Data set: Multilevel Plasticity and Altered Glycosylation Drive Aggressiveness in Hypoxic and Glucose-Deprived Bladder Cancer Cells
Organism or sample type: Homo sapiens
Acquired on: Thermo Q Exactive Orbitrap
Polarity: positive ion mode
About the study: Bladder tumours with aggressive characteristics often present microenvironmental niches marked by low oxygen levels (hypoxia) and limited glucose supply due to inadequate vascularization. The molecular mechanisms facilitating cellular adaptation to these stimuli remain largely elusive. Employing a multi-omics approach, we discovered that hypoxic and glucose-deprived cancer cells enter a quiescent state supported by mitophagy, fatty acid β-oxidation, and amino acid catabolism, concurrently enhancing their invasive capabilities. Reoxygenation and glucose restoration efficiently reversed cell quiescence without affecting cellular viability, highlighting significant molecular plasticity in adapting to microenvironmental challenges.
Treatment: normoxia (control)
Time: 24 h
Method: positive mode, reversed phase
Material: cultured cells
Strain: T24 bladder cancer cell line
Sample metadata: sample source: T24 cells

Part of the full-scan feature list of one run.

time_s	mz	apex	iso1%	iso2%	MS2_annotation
378	327.008	1.7e6	10	93
378	110.522	6.5e5	-	-
378	446.326	4.1e5	31	-
380	214.126	7.6e5	-	-	C11H19NOS [M+H]+
382	153.993	2.3e6	-	-
382	184.003	5.5e5	-	-
384	97.992	2.2e6	-	-
384	168.016	3.6e5	-	-
387	398.326	2.1e6	25	-	C23H44NO4+
389	102.536	6.6e5	-	-
391	109.522	1.9e6	-	-
393	81.521	3.2e6	-	-
393	330.336	2.6e6	23	-	C20H44NO2+
394	374.363	7.0e5	24	-
394	468.308	3.6e5	-	-
397	415.211	4.0e6	26	4
397	432.238	3.5e6	26	4
397	295.110	1.8e6	14	4
397	453.167	1.7e6	26	6
397	437.193	1.4e6	27	-
397	135.081	6.2e5	11	-
397	294.113	5.0e5	-	-
398	279.138	9.8e5	15	18
398	238.111	3.4e5	-	-
401	114.092	7.2e6	8	-	C6H12NO+
401	89.072	2.1e6	-	-
401	176.143	1.2e6	-	-	C12H18N+
401	100.076	8.8e5	-	-
401	472.342	8.8e5	35	-	C29H46NO4+
401	108.081	7.8e5	-	-	C7H10N+
403	448.342	1.9e6	27	-	CAR 20:4, C27H45NO4 [M+H]+
403	424.342	7.3e5	31	-	C25H46NO4+
403	186.185	4.1e5	-	-
407	79.022	2.6e6	-	-
410	102.034	7.3e6	-	-
410	255.944	5.9e5	-	-
410	164.067	3.4e5	-	-
411	81.521	2.9e6	-	-
415	474.358	1.0e6	33	-	C29H48NO4+
418	81.521	2.9e6	-	-
418	494.324	5.0e5	25	-
419	227.200	7.5e5	17	-	C14H27O2+
422	450.358	4.3e5	26	-
423	400.342	1.1e6	28	-	C23H46NO4+
423	415.211	8.1e5	24	-
423	437.193	5.6e5	25	-
423	453.167	4.8e5	30	-
431	149.060	7.9e5	-	-	C9H9O2+
431	270.919	3.7e5	-	-
432	111.040	7.7e5	-	-
432	337.104	5.5e5	-	-
435	426.357	6.8e6	28	4	C25H48NO4+
438	174.128	6.4e6	-	-	2,2,4-Trimethyl-1,2-dihydroquinoline, C12H15N [M+H]+
438	219.174	5.4e5	12	-
440	237.185	3.9e5	-	-
444	358.368	9.3e5	24	-	C22H48NO2+
444	309.126	3.8e5	-	-
445	402.394	4.2e5	30	-
446	200.201	6.0e5	11	-
448	79.022	2.2e6	2	-
450	139.018	1.7e6	-	-
454	81.521	2.4e6	-	-
454	122.547	4.3e5	-	-
456	163.123	5.6e5	-	-
456	496.339	5.0e5	24	-
458	139.988	4.2e5	-	-
465	454.293	5.2e5	23	-	LPE 16:0, C21H44NO7P [M+H]+
469	111.021	5.0e5	-	-
470	496.339	2.9e6	26	4	LPC 16:0, C24H50NO7P [M+H]+
470	104.107	8.2e5	-	-	C5H14NO+
470	267.647	5.8e5	24	-
470	99.532	3.8e5	-	-
470	288.160	3.7e5	34	-
473	327.078	3.4e5	-	-
475	81.521	1.9e6	-	-
475	267.172	4.6e5	16	-
478	522.355	7.8e5	26	-	LPC 18:1, C26H52NO7P [M+H]+
481	79.022	1.9e6	-	-
481	81.521	1.6e6	-	-
485	265.216	1.0e6	18	-
486	480.308	1.3e6	23	-	LPE 18:1, C23H46NO7P [M+H]+
487	89.072	1.5e6	-	-
489	438.298	1.8e6	21	-	C21H45NO6P+
491	522.355	2.3e6	27	5	LPC 18:1, C26H52NO7P [M+H]+
491	104.107	8.3e5	-	-	C5H14NO+
491	280.655	6.6e5	32	-
493	482.360	3.5e5	29	-
495	308.279	9.2e5	17	-	C16H38NO4+
495	291.253	8.1e5	18	-
495	247.227	5.7e5	13	-
495	245.175	4.2e5	-	-
495	352.305	3.8e5	-	-
497	355.224	3.5e5	-	-
499	480.345	3.5e5	30	-
503	89.072	1.5e6	-	-
507	464.313	3.7e5	25	-
509	399.250	1.8e6	19	-	C18H39O7P [M+H]+
509	163.075	7.9e5	11	-	C10H11O2+
515	351.099	2.4e6	19	6
517	313.143	1.4e7	20	2	C19H20O4 [M+H]+
517	335.125	4.6e6	21	2
517	91.055	1.6e6	8	-
517	319.151	7.1e5	22	-
518	364.269	6.9e5	-	-	C18H38NO6+
518	143.107	3.6e5	-	-
523	269.247	6.3e5	-	-	C17H33O2+
526	223.096	3.1e6	14	-
526	363.111	9.8e5	-	-
526	563.318	6.9e5	32	-
526	83.061	6.0e5	-	-
526	302.070	4.5e5	-	-
526	167.034	4.1e5	-	-
527	149.023	1.8e8	9	1
527	279.159	1.3e8	18	2
527	301.141	1.6e7	18	2
527	317.115	6.3e6	18	7
527	190.050	4.0e6	12	-	C10H8NO3+
527	121.029	3.7e6	8	-	C7H5O2+
527	318.645	1.2e6	34	-
527	579.292	1.2e6	38	-
527	437.208	1.1e6	51	-
527	200.083	1.0e6	23	-
527	641.262	6.1e5	33	-
527	404.138	6.0e5	21	-
527	298.132	4.3e5	44	-
527	429.219	4.3e5	48	-
528	205.086	3.0e7	13	-
528	285.167	1.3e6	20	-
528	220.596	5.5e5	20	-
528	326.194	3.7e5	26	-
530	148.974	1.1e6	-	-
531	149.030	6.3e5	-	-
540	261.242	7.7e5	18	-
540	322.295	4.0e5	-	-
540	305.268	4.0e5	17	-
544	482.324	1.0e6	27	-
546	84.081	2.7e6	-	-
553	524.371	1.5e6	30	5	LPC 18:0, C26H54NO7P [M+H]+
561	308.258	5.1e5	26	-	C19H34NO2+
570	466.329	5.8e5	30	-
572	403.233	4.9e5	-	-
576	502.316	7.4e5	-	-	C29H44NO6+
576	485.290	4.8e5	-	-	C29H41O6+
576	280.263	4.6e5	18	-
583	275.258	6.4e5	19	-	C16H35O3+
592	251.047	2.4e6	14	-
592	706.536	5.3e5	-	-	PC 30:0, C38H76NO8P [M+H]+
592	704.521	3.9e5	-	-	PC 30:1, C38H74NO8P [M+H]+
592	701.558	3.7e5	41	-	SM 34:2;O2, C39H77N2O6P [M+H]+
593	786.598	9.8e5	50	-	PC 36:2, C44H84NO8P [M+H]+
593	703.573	7.9e5	43	11
599	117.103	2.1e6	-	-
603	730.536	4.1e5	-	-	PC 32:2, C40H76NO8P [M+H]+
604	760.582	3.7e6	45	-	PC 34:1, C42H82NO8P [M+H]+
608	256.263	3.2e6	17	-
619	654.331	1.4e6	37	-
619	637.304	8.7e5	-	-
623	282.279	2.0e6	22	-
631	315.253	2.2e6	19	-	Dibutyl sebacate, C18H34O4 [M+H]+
631	332.279	4.5e5	17	-	C18H34O4 [M+NH4]+
633	270.279	2.9e6	17	-	C17H36NO+
634	420.332	2.7e6	24	-
634	171.138	7.0e5	11	-
634	169.170	6.2e5	-	-	C10H21N2+
637	113.108	1.3e6	-	-	C6H13N2+
637	137.021	3.5e5	-	-
638	335.221	5.1e5	19	-
638	354.336	3.6e5	-	-
642	135.979	4.8e5	-	-
643	282.221	8.4e5	23	-	C20H28N+
646	228.196	3.5e6	14	-	C13H26NO2+
646	226.180	2.3e6	13	-	C13H24NO2+
646	209.154	5.0e5	-	-	C13H21O2+
646	208.170	4.1e5	-	-
647	117.103	3.8e6	-	-	C5H13N2O+
647	144.982	3.7e6	-	-
647	146.980	1.6e6	-	-
647	136.026	4.1e5	-	-
650	151.040	5.6e5	-	-
650	212.020	5.1e5	11	11	C9H10NOS2+
652	138.017	1.7e6	-	-
652	192.084	1.3e6	-	-	C11H14NS+
652	164.053	8.7e5	-	-	C9H10NS+
652	136.063	4.9e5	-	-
652	543.382	3.5e5	-	-
654	136.065	4.3e5	-	-
655	150.037	6.4e6	-	-	C8H8NS+
655	228.196	3.4e6	13	-	C13H26NO2+
655	244.191	1.6e6	13	-	C13H26NO3+
655	178.068	1.4e6	12	-	C10H12NS+
655	175.131	8.6e5	-	-
657	136.022	5.7e7	-	-	C7H6NS+
657	124.087	4.9e5	-	-
657	497.475	4.6e5	-	-
658	517.443	1.4e6	-	-
658	509.475	1.3e6	-	-
658	505.443	1.1e6	-	-
658	495.459	8.9e5	-	-
658	520.463	7.4e5	-	-
658	173.165	7.3e5	-	-
